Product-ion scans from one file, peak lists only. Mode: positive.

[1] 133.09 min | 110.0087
42.035 141
42.043 180
55.053 476
66.018 229
68.983 999
77.040 502
80.047 361
93.032 93

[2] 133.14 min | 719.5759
64.978 36
83.087 22
134.999 17
174.947 13
308.882 9
351.188 17
351.226 119
368.859 6
370.344 5
378.944 8
624.539 7
719.570 999

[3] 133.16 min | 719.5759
109.100 41
226.949 20
351.228 122
352.222 8
362.929 12
369.319 12
380.933 22
457.849 8
536.367 12
559.717 10
582.999 9
605.811 8
685.030 26
719.572 999

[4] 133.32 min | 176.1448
44.051 324
59.030 244
61.926 47
70.066 56
72.081 582
73.084 49
100.112 999
116.088 231
117.055 75
121.090 230
144.872 50
176.146 427

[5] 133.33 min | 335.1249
46.063 88
50.987 999
88.980 162
91.053 721
212.837 113
249.182 180
289.007 107
290.837 479
335.124 947

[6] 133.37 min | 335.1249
64.977 80
87.982 87
90.972 64
115.052 70
129.129 164
149.095 460
163.086 488
240.887 230
289.782 125
335.122 999

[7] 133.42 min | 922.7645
91.055 109
175.151 64
175.984 86
213.163 69
311.232 98
313.269 119
551.507 68
577.520 781
578.515 152
623.507 69
649.516 77
854.727 999
855.725 126
905.752 87

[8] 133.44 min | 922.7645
81.069 59
86.098 64
90.975 55
187.147 65
269.222 73
311.232 110
313.272 178
341.931 53
577.518 379
578.520 91
623.498 175
624.502 58
854.726 999
855.730 171

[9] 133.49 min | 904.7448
74.097 453
904.743 999

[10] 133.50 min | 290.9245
44.050 244
58.073 188
61.048 184
74.061 194
88.076 325
112.970 999
118.088 185
152.871 231
168.866 377
180.867 272
182.881 316
184.898 264
242.246 294
243.249 271

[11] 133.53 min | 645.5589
95.084 136
158.968 33
260.321 10
277.210 130
278.214 27
305.862 130
365.319 38
441.822 77
549.146 37
645.556 999

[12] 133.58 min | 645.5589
85.062 164
107.967 162
226.952 62
277.210 97
304.168 41
369.351 65
375.008 29
405.060 52
453.958 63
500.157 26
560.135 58
577.238 31
597.327 45
645.557 999

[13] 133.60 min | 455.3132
90.977 105
137.907 92
275.801 45
284.233 41
284.890 45
315.148 23
318.996 29
319.795 104
320.786 36
371.113 23
397.814 34
423.216 26
424.962 37
455.313 999

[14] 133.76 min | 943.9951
46.064 229
126.949 102
415.905 148
494.270 11
559.744 129
807.547 23
808.576 94
875.599 124
876.997 36
893.746 39
928.462 29
943.993 999

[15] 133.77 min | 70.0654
41.039 927
41.067 43
44.050 774
70.064 999

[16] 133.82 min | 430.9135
57.073 347
64.978 110
69.069 111
90.977 781
158.964 999
165.051 81
165.092 115
166.092 104
167.071 431
176.922 87
193.086 216
226.949 687
311.290 165
367.803 92

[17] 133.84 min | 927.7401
46.066 211
137.132 39
185.070 11
226.950 43
227.945 19
487.812 11
601.492 61
634.876 27
647.484 24
726.829 25
790.739 63
860.895 19
912.081 10
927.739 999

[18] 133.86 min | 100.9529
44.050 135
55.935 227
68.944 47
72.080 83
72.937 999
73.086 43

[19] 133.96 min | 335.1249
90.979 211
91.052 433
91.072 57
95.084 174
139.110 211
184.928 39
195.167 45
223.903 76
302.117 68
303.142 279
335.122 999

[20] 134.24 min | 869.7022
100.112 54
200.948 29
226.953 52
310.357 9
353.258 29
490.854 40
644.761 37
678.926 29
727.966 30
778.775 12
832.743 16
837.142 38
853.095 20
869.703 999

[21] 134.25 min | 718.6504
46.066 999
47.063 119
64.976 41
233.040 117
378.919 123
401.880 46
441.296 41
446.897 41
447.135 55
553.221 52

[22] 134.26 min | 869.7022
72.077 16
226.953 30
449.361 6
540.842 31
575.495 5
598.839 26
607.552 6
630.605 13
733.835 22
734.642 29
744.638 21
822.779 12
869.698 999

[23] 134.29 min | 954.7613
46.066 112
203.107 33
226.952 27
365.018 41
416.866 39
536.518 73
536.791 28
608.888 42
624.497 29
650.524 79
682.789 46
683.088 31
937.965 43
954.758 999

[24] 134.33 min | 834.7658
149.130 778
151.153 451
158.960 339
226.951 346
494.846 432
516.826 481
549.457 526
550.489 824
589.519 429
709.070 752
722.869 795
751.494 999
799.497 453
834.761 880

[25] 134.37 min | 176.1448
44.050 717
59.030 420
70.075 239
70.947 165
72.081 166
100.113 999
106.073 57
116.087 215
118.121 430
133.051 292
145.046 84

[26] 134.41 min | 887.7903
90.976 274
338.277 200
578.992 171
583.161 136
589.533 329
590.520 999
591.530 289
599.503 151
600.501 747
602.523 189
605.539 150
820.012 176
870.754 267
887.782 866

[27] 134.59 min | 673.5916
46.066 506
81.070 955
90.976 292
189.163 265
215.137 693
226.952 184
243.203 239
261.259 245
291.233 334
371.295 288
397.313 431
561.415 279
623.040 256
673.585 999

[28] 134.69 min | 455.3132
64.977 87
74.096 72
90.975 99
102.127 120
125.098 59
172.914 46
184.972 71
185.095 30
290.791 51
312.880 38
315.158 120
319.796 70
387.032 34
455.313 999

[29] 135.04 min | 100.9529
41.040 81
44.050 450
45.054 73
55.054 131
55.935 229
57.057 46
72.081 199
72.937 999

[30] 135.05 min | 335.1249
57.071 999
96.935 576
147.080 210
150.983 372
165.874 326
195.038 162
226.910 372
239.873 224
258.830 169
278.244 248
285.085 283
315.197 380
317.262 185
335.121 609

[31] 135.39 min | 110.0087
53.941 517
55.054 412
65.965 153
68.056 341
68.982 999

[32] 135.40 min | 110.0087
41.038 48
51.022 241
66.022 42
66.042 272
68.982 999
92.046 205
95.037 248

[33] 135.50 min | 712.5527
216.925 116
226.944 999
236.914 89
278.897 141
303.890 149
304.889 153
304.910 77
311.284 361
344.212 339
362.924 377
440.817 309
456.197 429
508.906 119
610.881 218

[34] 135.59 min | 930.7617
74.097 225
100.112 14
226.945 15
264.236 13
430.918 10
575.503 10
631.491 11
631.542 11
930.759 999

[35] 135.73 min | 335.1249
90.979 294
123.082 57
123.117 999
159.118 389
187.920 135
199.985 186
214.909 203
222.186 259
226.895 98
256.864 513
262.199 101
288.134 382
335.125 416

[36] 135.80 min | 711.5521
44.049 48
57.069 156
200.954 76
343.205 27
343.394 125
344.228 51
371.212 47
439.887 36
540.880 29
575.766 57
575.900 40
591.144 56
617.771 25
711.555 999

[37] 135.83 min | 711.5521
46.066 121
64.976 88
74.096 203
158.962 75
216.140 25
226.949 221
343.225 97
353.257 41
470.073 35
472.889 56
489.942 100
586.438 102
679.075 32
711.556 999

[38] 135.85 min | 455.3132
88.979 157
92.979 117
129.054 103
186.817 120
231.799 145
271.963 61
315.156 112
319.789 131
329.168 231
330.168 122
363.793 72
364.789 158
387.175 138
455.310 999

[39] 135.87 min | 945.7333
46.066 408
86.095 262
88.112 95
159.099 51
374.899 34
699.692 67
809.557 57
892.294 36
913.362 46
928.942 67
945.738 999

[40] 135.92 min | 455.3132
47.069 167
69.072 161
158.963 141
171.004 130
175.149 143
194.870 116
206.949 62
209.078 84
250.887 113
318.987 83
319.783 89
364.785 116
423.234 67
455.310 999

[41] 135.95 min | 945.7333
88.112 502
89.112 425
440.874 102
540.889 54
544.294 180
702.861 309
724.541 52
809.580 216
814.748 78
828.628 129
856.595 45
906.349 118
935.984 175
945.732 999

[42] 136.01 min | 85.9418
57.934 999
57.941 957
69.068 98

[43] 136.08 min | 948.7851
93.070 61
293.182 52
293.224 92
311.240 53
336.930 57
603.533 591
604.530 80
649.515 89
675.534 55
727.282 53
813.838 62
880.744 999
881.740 342
948.794 225

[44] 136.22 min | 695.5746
107.082 7
123.115 7
147.120 11
149.130 16
158.965 13
161.132 8
175.149 7
327.226 110
355.144 7
369.352 11
370.358 7
492.813 8
513.743 9
695.571 999

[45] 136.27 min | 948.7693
95.084 41
121.102 57
135.113 56
149.130 47
205.197 49
287.234 52
603.532 267
649.518 65
880.741 999
881.742 242
931.781 47

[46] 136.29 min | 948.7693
43.018 48
67.054 47
90.091 46
109.101 74
200.950 58
271.236 49
293.225 58
339.285 50
601.517 102
603.532 272
649.512 68
880.741 999
880.836 47
881.745 126

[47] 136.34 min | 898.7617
40.962 275
64.977 190
81.071 231
111.115 249
165.162 195
203.179 335
226.948 242
313.271 184
577.521 999
597.489 241
625.520 296
830.813 181
881.759 395
882.757 191

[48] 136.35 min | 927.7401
46.066 999
69.043 275
69.069 614
71.060 338
72.080 824
293.792 279
361.251 248
577.495 227
628.526 160
724.764 401
726.132 150
860.021 358
911.555 138
927.740 756

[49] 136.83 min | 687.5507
278.894 999
281.046 170
328.142 897
362.302 357
381.286 54
393.417 175
437.890 188
441.997 94
559.001 55
614.056 278
654.952 126
672.847 163

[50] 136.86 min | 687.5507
100.086 922
243.120 201
363.920 442
381.288 403
415.863 215
430.728 264
463.381 420
505.192 254
515.393 536
535.905 612
540.093 999
551.843 195
553.237 378
629.310 435

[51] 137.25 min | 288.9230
51.939 148
57.070 177
90.977 999
112.988 82
147.077 71
152.890 87
166.871 297
179.140 215
271.028 57

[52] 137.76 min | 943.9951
88.111 355
100.114 90
153.163 118
158.959 359
440.868 97
467.866 82
475.368 196
631.279 147
677.451 45
739.750 46
739.863 55
741.887 148
870.841 52
943.985 999

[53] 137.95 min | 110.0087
66.046 604
66.072 42
68.932 141
68.982 999
79.941 116
92.050 49
93.054 496

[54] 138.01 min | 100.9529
44.050 158
55.054 68
55.935 354
56.943 50
72.937 999

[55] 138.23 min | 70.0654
42.035 533
55.042 912
55.067 41
68.051 350
70.065 999

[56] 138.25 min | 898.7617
40.961 593
203.176 333
342.302 581
490.853 274
534.489 263
577.506 256
578.501 497
599.504 510
625.515 999
626.514 370
694.959 222
830.566 288
831.577 213
836.866 678

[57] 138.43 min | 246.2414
43.055 308
64.977 160
70.063 146
71.086 323
72.936 214
88.077 228
103.095 83
106.051 134
140.872 187
172.862 411
214.009 153
218.192 95
228.229 121
246.241 999

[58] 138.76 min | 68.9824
41.002 999
42.035 181
49.081 369

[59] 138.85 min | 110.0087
66.035 794
67.054 779
68.982 999
81.068 168
93.043 84
94.030 592

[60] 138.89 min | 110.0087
42.043 202
43.055 234
56.049 131
66.018 251
67.041 219
68.982 999
76.997 309
93.017 56

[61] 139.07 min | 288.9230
51.939 68
90.977 999
102.054 97
110.973 83
116.070 94
134.059 123
149.093 45
166.870 61
182.903 165

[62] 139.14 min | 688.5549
97.066 773
226.943 656
280.904 325
288.915 572
319.223 245
359.059 354
398.900 323
416.880 754
484.875 591
507.203 269
552.802 297
606.773 447
654.552 280
671.492 999

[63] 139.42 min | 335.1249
64.978 616
81.072 259
90.975 876
91.010 37
151.016 177
199.224 358
201.060 37
213.132 155
271.097 67
303.225 179
317.206 39
331.131 178
335.125 999

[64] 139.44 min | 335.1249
46.065 999
57.069 105
64.978 249
100.111 258
198.877 496
210.075 251
228.867 129
230.867 134
242.893 353
291.151 58
299.255 179
317.170 335
317.200 108
318.141 228

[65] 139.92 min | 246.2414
57.070 414
72.938 92
88.077 177
106.087 265
125.881 111
128.873 191
145.063 402
154.887 55
170.022 131
172.862 242
204.064 300
214.014 42
246.245 999

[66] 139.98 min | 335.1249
67.054 530
90.976 517
121.004 464
135.002 255
186.997 250
187.029 210
216.855 999
262.893 413
283.118 288
288.802 767
303.117 549
318.259 608
319.789 257
335.123 956

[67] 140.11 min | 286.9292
51.938 54
82.945 47
84.937 55
114.985 63
164.872 999
164.907 112
165.870 68
180.866 43
180.904 69
181.864 49
184.858 189
243.008 54

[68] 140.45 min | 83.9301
40.969 302
42.035 999
51.939 362
55.053 249

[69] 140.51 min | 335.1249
90.976 999
166.869 302
195.107 55
226.895 120
273.145 164
302.070 596
303.218 178
304.231 238
335.123 416

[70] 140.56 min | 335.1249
59.067 641
62.983 281
87.979 394
90.974 451
95.070 286
196.900 323
290.119 431
293.246 273
335.125 999

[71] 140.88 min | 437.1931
90.976 118
97.099 102
220.931 38
235.008 45
236.990 16
241.114 55
281.016 46
287.784 16
303.111 51
317.803 17
322.855 45
345.793 48
368.799 51
437.191 999

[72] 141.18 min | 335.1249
62.982 410
90.976 447
185.096 389
201.805 162
227.102 814
244.863 220
303.231 182
317.200 60
333.151 999

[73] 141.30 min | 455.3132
74.095 81
90.976 32
115.956 42
119.081 26
184.883 118
184.913 20
232.985 155
315.153 66
318.783 115
320.792 66
363.788 88
364.784 38
410.409 73
455.311 999

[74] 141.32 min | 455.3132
90.976 149
158.963 218
239.120 172
251.907 129
275.785 50
290.781 106
315.117 94
318.995 94
319.788 72
354.887 64
364.789 105
393.757 70
436.994 99
455.312 999

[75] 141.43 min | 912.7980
139.911 797
315.263 576
563.503 920
573.479 999
615.525 468
640.833 599
654.197 505
680.953 608
831.570 440
840.429 862
844.540 471
869.614 710
891.607 511
895.759 967

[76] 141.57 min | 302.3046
57.069 74
64.975 58
70.064 50
90.977 150
106.085 176
112.966 55
166.871 152
180.975 62
182.901 77
196.882 62
210.888 51
214.111 50
284.290 216
302.302 999

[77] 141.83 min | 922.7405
40.962 34
439.428 6
451.271 7
548.242 5
583.746 6
621.487 8
650.864 7
718.837 10
789.990 14
855.417 5
875.399 11
922.732 999

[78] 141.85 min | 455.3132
140.047 43
150.035 47
189.038 73
201.070 39
273.789 49
274.803 42
318.993 181
321.802 80
328.814 38
360.327 63
364.782 56
385.983 37
409.785 64
455.311 999

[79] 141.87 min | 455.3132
64.977 170
136.053 180
171.138 184
204.891 86
240.903 64
280.149 80
290.784 60
315.157 115
377.237 91
380.778 131
409.783 98
410.785 102
438.109 60
455.317 999

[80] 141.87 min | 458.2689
46.065 999
90.978 880
119.088 869
254.041 287
275.808 441
292.839 260
310.028 298
322.126 183
327.137 311
327.837 312
328.994 307
342.832 188
371.148 240
371.293 425

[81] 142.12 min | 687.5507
75.043 806
201.950 633
220.951 319
247.191 804
343.013 379
355.070 194
414.865 539
415.331 999
474.078 220
483.027 345
515.342 480
573.228 368
603.940 189
607.767 404

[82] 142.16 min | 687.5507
158.960 527
184.075 593
208.925 866
221.141 664
226.949 443
342.012 920
357.059 345
415.014 938
469.953 447
566.888 515
573.784 520
596.200 429
619.517 999
653.054 548

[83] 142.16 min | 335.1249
90.974 307
91.055 264
118.085 210
164.872 999
168.967 514
184.885 323
212.861 130
268.266 289
276.090 262
335.126 637

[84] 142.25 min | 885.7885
111.117 126
158.964 66
226.952 128
298.971 70
306.873 50
454.881 32
459.855 45
552.792 34
601.509 45
692.806 39
745.596 45
749.075 29
853.707 32
885.787 999

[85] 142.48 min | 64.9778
64.926 999
64.943 154
64.960 35

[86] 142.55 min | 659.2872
46.066 60
70.051 17
90.977 56
141.165 41
175.143 45
226.950 59
279.096 35
454.866 96
455.777 62
545.158 21
585.262 150
590.855 31
642.490 19
659.286 999

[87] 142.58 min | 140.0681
51.940 158
54.947 228
55.052 56
55.945 131
57.934 363
58.943 127
65.940 353
67.936 82
83.929 999
96.076 63
98.961 84

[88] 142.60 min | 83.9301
40.971 999
42.035 832
51.941 664
55.054 585
55.944 332
56.060 375
56.943 114
69.056 496

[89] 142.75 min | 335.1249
64.978 999
90.976 301
194.965 542
197.897 172
200.892 256
215.905 642
228.797 744
228.909 956
303.228 457
335.129 736

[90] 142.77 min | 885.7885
226.950 20
414.872 36
438.186 17
458.828 16
579.532 15
601.517 29
613.889 30
614.871 24
629.534 48
750.786 29
815.121 12
851.480 34
855.648 12
885.784 999

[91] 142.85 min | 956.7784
74.097 129
100.111 64
109.100 85
235.125 44
626.513 46
652.532 47
659.329 20
673.510 15
784.209 18
843.292 32
899.503 33
926.049 16
951.342 15
956.768 999

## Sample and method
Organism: Homo sapiens
Acquired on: 6545 Q-TOF LC/MS
Title: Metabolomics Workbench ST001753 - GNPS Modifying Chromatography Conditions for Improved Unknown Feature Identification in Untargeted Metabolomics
